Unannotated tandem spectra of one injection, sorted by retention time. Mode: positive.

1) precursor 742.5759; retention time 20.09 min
mz <- c(184.0720, 601.5867, 682.5795, 683.5611)
intensity <- c(38, 100, 19, 8)

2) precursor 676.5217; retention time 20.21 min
mz <- c(266.2867, 267.2882, 268.2921, 311.2598, 312.2630, 313.2661, 364.2617, 365.2667, 366.2687, 535.5117)
intensity <- c(8, 8, 5, 69, 100, 70, 7, 15, 8, 10)

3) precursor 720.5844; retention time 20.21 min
mz <- c(184.0743, 185.0780, 186.0789)
intensity <- c(100, 25, 9)

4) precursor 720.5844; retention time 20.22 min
mz <- c(184.0452, 185.0264, 186.0490)
intensity <- c(100, 27, 12)

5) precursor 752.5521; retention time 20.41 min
mz <- c(361.2312, 362.2529, 363.2789, 364.2921, 365.2610, 366.2918, 387.3048, 388.3262, 389.3165, 390.3177, 391.3056, 392.3187, 611.5432, 693.5280, 709.5461, 734.6018)
intensity <- c(5, 14, 10, 69, 100, 45, 32, 56, 44, 36, 37, 26, 11, 7, 14, 50)

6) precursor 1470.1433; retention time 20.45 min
mz <- c(734.6528, 735.6891, 736.6569, 748.6841, 749.7155, 750.7882, 918.7516, 919.8329, 1411.2361)
intensity <- c(75, 100, 62, 11, 16, 7, 7, 5, 4)

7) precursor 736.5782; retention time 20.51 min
mz <- c(184.0581, 185.0693, 186.1206)
intensity <- c(100, 26, 12)

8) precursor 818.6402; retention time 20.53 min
mz <- c(184.0291, 578.3358, 677.6587, 760.6115, 761.2361)
intensity <- c(100, 14, 15, 89, 4)

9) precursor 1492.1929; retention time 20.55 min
mz <- c(730.9807, 731.6912, 732.7115, 760.6216, 761.5956, 774.6813, 775.7590, 943.0397, 943.7549, 944.6664, 1433.2289)
intensity <- c(9, 59, 54, 84, 66, 12, 9, 22, 82, 100, 5)

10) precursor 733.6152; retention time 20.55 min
mz <- c(184.0448, 185.0509, 186.1159, 715.6765)
intensity <- c(100, 26, 14, 18)

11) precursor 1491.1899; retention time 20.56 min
mz <- c(730.7443, 731.6128, 760.5746, 774.5745, 943.0107, 943.7042)
intensity <- c(8, 58, 94, 11, 16, 100)

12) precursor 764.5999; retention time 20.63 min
mz <- c(184.0742, 185.0778, 186.0787, 187.0820)
intensity <- c(100, 46, 46, 11)

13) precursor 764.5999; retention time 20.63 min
mz <- c(184.0182, 185.0582, 186.0568, 187.1409)
intensity <- c(100, 58, 50, 14)

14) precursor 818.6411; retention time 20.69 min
mz <- c(184.0379, 633.6597, 677.6109, 758.5052, 759.8683, 760.7133)
intensity <- c(13, 37, 72, 7, 17, 100)

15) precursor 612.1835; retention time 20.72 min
mz <- c(91.0578, 149.0456, 167.0563, 221.0855, 239.0961, 241.0932, 285.0112, 286.0116, 287.0085, 299.0630, 300.0639, 301.0608, 355.0715, 356.0721, 357.0696, 402.9843, 417.0360, 420.9952)
intensity <- c(16, 23, 15, 26, 28, 12, 34, 14, 27, 27, 11, 20, 61, 44, 100, 13, 13, 16)

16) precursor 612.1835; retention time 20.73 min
mz <- c(221.1234, 281.1236, 355.0943, 356.1414, 357.0995, 373.1598, 579.1398)
intensity <- c(5, 5, 54, 40, 100, 5, 8)

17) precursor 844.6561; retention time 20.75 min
mz <- c(184.0666, 659.5557, 703.6389, 786.5931)
intensity <- c(12, 67, 5, 100)

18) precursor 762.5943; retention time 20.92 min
mz <- c(183.9970, 185.0168, 186.0588, 718.5229, 719.5764)
intensity <- c(100, 24, 7, 5, 5)

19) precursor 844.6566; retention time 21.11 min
mz <- c(659.6810, 703.7582, 786.6678)
intensity <- c(100, 11, 37)

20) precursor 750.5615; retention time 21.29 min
mz <- c(184.0741, 185.0777, 186.0784)
intensity <- c(100, 21, 7)

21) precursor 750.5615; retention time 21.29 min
mz <- c(184.0642, 185.1650, 186.1647, 359.3731, 364.4025, 387.4098, 390.3076, 392.4081, 607.4877, 608.6757, 609.7689, 625.6821, 626.5886, 651.6856, 663.4597, 706.6279, 707.6082, 732.6159)
intensity <- c(100, 24, 6, 5, 6, 6, 6, 15, 5, 5, 4, 23, 28, 4, 21, 44, 16, 6)

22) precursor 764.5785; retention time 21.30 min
mz <- c(280.3274, 361.2859, 378.3353, 387.3423, 404.3545, 746.6237)
intensity <- c(4, 5, 100, 54, 23, 17)

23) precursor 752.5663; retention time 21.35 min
mz <- c(363.3646, 364.3124, 389.3867, 390.3412, 611.6254, 734.6602)
intensity <- c(33, 40, 20, 100, 38, 19)

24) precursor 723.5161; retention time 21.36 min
mz <- c(184.0612, 577.5907, 599.5715, 603.6352, 625.5846, 663.0108, 664.4542, 680.6044, 705.8608, 706.6022)
intensity <- c(14, 6, 55, 13, 100, 8, 62, 8, 4, 21)

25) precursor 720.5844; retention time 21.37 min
mz <- c(184.0264, 185.0303, 186.0863, 579.6904)
intensity <- c(100, 27, 12, 8)

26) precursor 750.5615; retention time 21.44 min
mz <- c(184.0741, 185.0777, 186.0787)
intensity <- c(100, 30, 13)

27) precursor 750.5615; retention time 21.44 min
mz <- c(184.1129, 185.0398, 186.0394, 364.3237, 387.2963, 390.3595, 392.4036, 586.8488, 603.7803, 609.5718, 626.6829, 630.2881, 652.5846, 663.4899, 706.7853, 707.6213, 721.5040, 732.5861)
intensity <- c(100, 32, 18, 13, 5, 13, 26, 6, 5, 7, 13, 5, 11, 45, 7, 30, 6, 15)

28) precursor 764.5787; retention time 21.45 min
mz <- c(95.0864, 102.1283, 146.9827, 184.0743, 185.0775, 186.0787, 280.2995, 359.2609, 378.2802, 387.2914)
intensity <- c(5, 21, 5, 100, 20, 10, 5, 6, 6, 33)

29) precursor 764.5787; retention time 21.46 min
mz <- c(184.0044, 185.0582, 280.3444, 359.1958, 361.3162, 378.2654, 387.2419, 392.3845, 404.3674, 406.2925, 622.8997, 623.5961, 639.6617, 640.6181, 663.3005, 720.6145, 746.5480)
intensity <- c(51, 12, 5, 18, 8, 100, 48, 5, 17, 60, 5, 10, 7, 25, 7, 4, 21)

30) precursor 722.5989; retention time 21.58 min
mz <- c(184.0743, 185.0779, 186.0787)
intensity <- c(100, 27, 11)

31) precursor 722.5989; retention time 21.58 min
mz <- c(184.0215, 185.0404, 186.0452)
intensity <- c(100, 30, 12)

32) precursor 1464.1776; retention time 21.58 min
mz <- c(720.6479, 721.6992, 734.6877, 735.7783, 744.0042, 744.7240, 745.7009, 758.7650, 759.7372, 903.6868, 927.8583, 928.7534, 1406.2793)
intensity <- c(100, 72, 12, 8, 6, 58, 46, 11, 10, 5, 4, 7, 8)

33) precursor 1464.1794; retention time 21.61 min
mz <- c(720.6198, 734.6433, 744.5964, 758.6772, 927.6787, 1405.1382)
intensity <- c(100, 12, 67, 12, 7, 4)

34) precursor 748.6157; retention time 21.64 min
mz <- c(184.0495, 185.0495, 186.0620, 386.3488, 607.5914, 625.5809, 705.4901)
intensity <- c(100, 21, 8, 5, 9, 5, 72)

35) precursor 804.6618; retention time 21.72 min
mz <- c(95.0859, 120.9668, 146.9822, 164.0093, 184.0744, 185.0775, 186.0791, 349.8721, 355.3212, 386.2773, 387.2830, 464.3519, 464.4136, 641.5569, 663.5366, 745.5185, 752.3845, 761.5096)
intensity <- c(9, 24, 15, 37, 100, 19, 22, 7, 9, 20, 11, 11, 6, 24, 77, 10, 6, 6)

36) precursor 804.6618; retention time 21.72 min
mz <- c(184.0385, 385.2931, 386.4034, 417.6655, 418.4597, 419.3529, 420.3694, 490.4926, 605.4986, 619.6255, 663.5938, 664.6989, 744.6144, 745.5480, 746.6535, 761.4677, 762.7402, 786.6960)
intensity <- c(15, 7, 13, 6, 34, 49, 14, 7, 15, 30, 100, 11, 7, 67, 27, 91, 10, 12)

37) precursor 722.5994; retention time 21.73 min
mz <- c(184.0742, 185.0779, 186.0785)
intensity <- c(100, 25, 11)

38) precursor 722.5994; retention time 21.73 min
mz <- c(184.0503, 185.0200, 186.0617, 705.4593)
intensity <- c(100, 32, 13, 10)

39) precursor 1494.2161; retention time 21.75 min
mz <- c(746.5970, 747.6354, 748.6387, 760.7261, 761.6428, 762.6687, 929.7336, 930.7614, 931.7572, 1435.3247)
intensity <- c(66, 100, 48, 7, 15, 8, 6, 6, 4, 5)

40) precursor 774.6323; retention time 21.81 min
mz <- c(184.0240, 185.0374, 186.0054, 731.5325)
intensity <- c(100, 16, 6, 19)

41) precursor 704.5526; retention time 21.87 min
mz <- c(95.0861, 97.1017, 184.0735, 266.2845, 267.2870, 268.2901, 313.2753, 314.2780, 315.2799, 323.9807, 339.2911, 340.2943, 341.2974, 364.2638, 365.2656, 366.2706, 440.3067, 527.6477)
intensity <- c(6, 4, 17, 11, 15, 5, 4, 11, 4, 5, 55, 100, 67, 8, 17, 10, 5, 4)

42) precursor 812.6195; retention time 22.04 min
mz <- c(184.0647, 628.6416, 751.7999, 752.6356, 753.6196, 754.5906, 769.6107)
intensity <- c(100, 4, 5, 27, 12, 8, 8)

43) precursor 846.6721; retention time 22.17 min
mz <- c(184.1413, 578.5878, 661.6546, 705.6852, 788.6169)
intensity <- c(29, 5, 76, 4, 100)

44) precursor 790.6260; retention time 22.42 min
mz <- c(184.0743, 185.0779, 186.0786)
intensity <- c(100, 19, 5)

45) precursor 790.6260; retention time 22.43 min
mz <- c(184.0464, 185.0462, 186.0702, 506.3621, 746.5491, 747.5829, 790.6337)
intensity <- c(100, 20, 5, 10, 6, 8, 52)

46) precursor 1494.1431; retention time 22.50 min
mz <- c(605.9797, 606.6669, 607.6652, 734.0726, 746.4648, 747.7251, 748.7134, 760.8724, 922.3065)
intensity <- c(54, 100, 69, 12, 99, 53, 49, 8, 5)

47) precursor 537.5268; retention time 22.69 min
mz <- c(113.1044, 123.0427, 127.1303, 141.1618, 169.1375, 225.2058, 257.3015, 263.3013, 281.2778, 282.2420, 299.3711, 519.5386, 520.3780)
intensity <- c(13, 6, 13, 18, 15, 26, 7, 22, 100, 10, 14, 8, 8)

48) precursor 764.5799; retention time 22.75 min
mz <- c(120.9667, 164.0092, 184.0743, 250.2541, 262.2542, 279.2694, 280.2647, 586.5951, 601.5579, 623.5403, 721.5176)
intensity <- c(9, 17, 11, 11, 100, 4, 11, 5, 4, 6, 16)

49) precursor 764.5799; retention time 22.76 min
mz <- c(184.0723, 262.2669, 386.2887, 572.6989, 583.6913, 584.6242, 586.6569, 602.6406, 623.6324, 639.6384, 641.6462, 721.5253)
intensity <- c(5, 62, 5, 4, 5, 85, 13, 30, 6, 7, 5, 100)

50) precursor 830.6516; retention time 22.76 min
mz <- c(184.0744, 185.0781, 830.6531)
intensity <- c(35, 5, 100)

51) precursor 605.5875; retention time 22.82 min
mz <- c(299.2701, 300.3303, 341.3827, 345.3730, 346.4052, 569.7335, 570.6288, 587.8663, 588.6058)
intensity <- c(81, 5, 6, 6, 80, 9, 100, 11, 81)

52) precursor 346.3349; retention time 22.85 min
mz <- c(82.1109, 83.1097, 96.0686, 97.0843, 98.1186, 109.0964, 121.1507, 122.1489, 125.1166, 135.0841, 136.1285, 139.1329, 149.1170, 254.3075, 271.3216, 272.3322, 290.3067)
intensity <- c(4, 8, 6, 11, 7, 7, 18, 4, 4, 28, 5, 4, 14, 58, 18, 100, 7)

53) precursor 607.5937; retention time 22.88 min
mz <- c(103.1106, 112.9601, 146.0210, 165.8131, 208.2570, 294.1272, 373.1345, 389.8199, 439.2053, 495.2684, 513.5868, 551.3301, 600.5546)
intensity <- c(4, 4, 5, 5, 5, 5, 5, 5, 6, 100, 5, 74, 5)

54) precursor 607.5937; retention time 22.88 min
mz <- c(299.2664, 300.3132, 301.3172, 342.3090, 346.3898, 347.3630, 495.2983, 550.3796, 551.3495, 552.1464, 570.6945, 571.8241, 572.6315, 589.7048, 590.6450)
intensity <- c(21, 40, 22, 5, 12, 28, 10, 4, 92, 5, 8, 9, 96, 14, 100)

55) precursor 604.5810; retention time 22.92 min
mz <- c(252.3128, 264.2409, 265.2538, 282.2481, 299.2175, 340.4144, 345.3314, 569.4725, 574.6038, 586.5625, 587.5119)
intensity <- c(4, 92, 4, 14, 23, 6, 21, 30, 16, 100, 28)

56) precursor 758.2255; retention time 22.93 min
mz <- c(91.0577, 149.0455, 167.0562, 184.0742, 221.0853, 225.0439, 239.0960, 281.0522, 285.0111, 299.0630, 341.0191, 344.9778, 355.0714, 359.0299, 415.0383, 429.0902, 475.0057, 503.1100)
intensity <- c(11, 43, 28, 8, 27, 29, 27, 34, 13, 100, 19, 17, 39, 72, 46, 16, 6, 5)

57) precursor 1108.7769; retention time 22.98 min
mz <- c(264.3043, 332.0786, 462.3381, 604.7031, 622.6163, 766.6734, 770.7118, 773.7682, 796.7289, 802.7695, 928.8019, 946.6852, 963.9563, 1077.0714, 1089.8453, 1090.8102)
intensity <- c(5, 5, 5, 19, 8, 7, 11, 7, 4, 5, 6, 14, 6, 6, 5, 100)

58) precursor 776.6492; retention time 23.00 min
mz <- c(164.0092, 184.0743, 185.0779, 186.0786, 733.5181)
intensity <- c(4, 100, 21, 7, 10)

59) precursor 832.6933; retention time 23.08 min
mz <- c(184.1695, 415.4249, 416.3307, 418.4138, 492.5012, 495.4454, 523.4529, 551.4841, 647.6882, 691.6754, 730.5947, 731.6548, 773.8086, 774.7045, 775.6036, 788.6882, 789.6868, 814.8134)
intensity <- c(7, 33, 7, 82, 5, 7, 13, 10, 24, 59, 13, 31, 14, 100, 9, 15, 5, 17)

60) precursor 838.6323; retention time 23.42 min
mz <- c(146.9827, 633.5851, 652.6034, 653.6075, 654.6107, 655.5624, 778.6034, 779.5589, 838.6360)
intensity <- c(100, 41, 5, 12, 44, 53, 17, 17, 7)

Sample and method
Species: Homo sapiens
MS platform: LTQ Orbitrap Velos
Sample: time: 48 h; treatment: viral protein NSP5 plasmid; material: cells; strain: HEK293T
Title: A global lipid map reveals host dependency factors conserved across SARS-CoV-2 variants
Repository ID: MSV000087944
